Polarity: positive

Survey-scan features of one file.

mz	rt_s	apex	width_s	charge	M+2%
139.994	593	2.9e1	5	-	-
143.965	593	2.3e1	4	-	-
182.980	595	2.5e1	4	-	-
115.970	596	2.2e1	11	-	-
129.131	597	2.5e1	5	-	-
111.120	597	2.4e1	4	-	-
186.966	598	4.3e1	5	-	-
184.992	599	2.1e1	11	-	-
387.197	599	1.9e1	3	-	-
154.991	600	2.1e1	4	-	-
141.962	601	4.4e1	4	-	-
141.002	602	1.6e1	4	-	-
158.009	602	2.0e1	7	-	-
143.967	604	2.1e1	4	-	-
139.993	605	3.4e1	15	-	-
154.995	605	2.0e1	11	-	-
119.089	605	1.6e1	2	-	-
460.275	605	6.9e1	4	1	-
186.967	605	4.9e1	3	-	-
141.966	605	4.0e1	5	-	-
112.519	605	1.6e1	14	-	-
113.967	606	6.6e1	173	-	-
130.970	606	4.5e1	32	-	-
241.890	607	2.4e1	7	-	-
319.317	608	3.6e1	2	-	-
169.982	608	1.7e1	6	-	-
143.965	608	2.0e1	4	-	-
184.992	608	1.9e1	6	-	-
110.020	609	3.7e1	35	-	-
158.004	610	2.1e1	6	-	-
135.118	610	3.8e1	5	-	-
191.185	611	3.9e1	4	-	-
184.987	611	2.0e1	5	-	-
128.957	613	3.4e1	3	-	-
115.969	613	2.1e1	10	-	-
347.300	616	1.7e1	4	-	-
191.185	616	4.7e1	5	-	-
1032.545	616	4.5e1	6	1	-
381.264	616	4.2e1	5	-	-
376.312	616	2.8e1	4	-	-
135.121	617	5.2e1	4	-	-
360.316	617	4.7e1	12	-	-
297.240	617	2.3e1	4	-	-
404.341	617	4.3e1	8	-	-
139.989	617	2.7e1	5	-	-
341.273	617	1.8e1	3	-	-
151.097	618	1.6e1	4	-	-
368.152	618	5.3e1	6	-	-
701.346	618	3.4e1	6	-	-
660.374	619	6.1e1	6	-	-
569.247	619	3.4e1	6	-	-
366.150	620	7.3e1	5	2	-
571.244	620	2.6e1	4	-	-
702.373	620	1.9e1	6	-	-
615.308	620	1.8e1	4	-	-
705.344	620	5.7e1	4	2	-
706.333	620	5.2e1	3	2	-
367.655	620	4.9e1	5	-	-
704.840	620	3.5e1	3	-	-
733.306	620	2.5e1	6	-	-
368.648	620	2.4e1	4	-	-
677.384	621	6.5e1	6	-	-
515.327	621	4.7e1	6	1	-
406.184	621	2.2e1	5	-	-
285.127	621	2.0e1	3	-	-
184.989	623	2.9e1	3	-	-
376.308	624	2.8e1	4	-	-
169.983	624	1.7e1	6	-	-
390.329	624	7.3e1	6	-	-
241.889	624	1.9e1	4	-	-
1033.548	625	2.6e1	7	-	-
111.985	626	2.0e1	8	-	-
141.963	626	3.9e1	9	-	-
111.522	626	2.8e1	29	-	-
158.010	626	1.8e1	7	-	-
139.993	627	2.9e1	22	-	-
140.999	627	1.6e1	14	-	-
1032.540	628	3.3e1	5	-	-
158.006	628	1.8e1	9	-	-
335.267	628	3.2e1	6	-	-
213.150	628	1.8e1	3	-	-
181.128	629	2.8e1	5	-	-
452.242	630	2.1e1	3	-	-
154.999	630	1.6e1	5	-	-
492.275	630	3.0e1	6	-	-
143.964	630	2.0e1	9	-	-
141.983	631	2.0e1	3	-	-
141.959	632	3.2e1	4	-	-
100.510	632	2.8e1	17	-	-
128.955	633	4.1e1	12	-	-
730.784	635	3.3e1	3	-	-
480.314	635	2.5e1	4	-	-
729.310	635	2.2e1	4	-	-
269.182	635	3.0e1	5	-	-
568.244	635	3.0e1	6	-	-
593.253	635	2.3e1	5	-	-
366.653	635	2.3e1	7	-	-
471.080	635	2.1e1	7	-	-
1069.483	635	2.0e1	6	2	-
1045.017	636	7.5e1	6	2	-
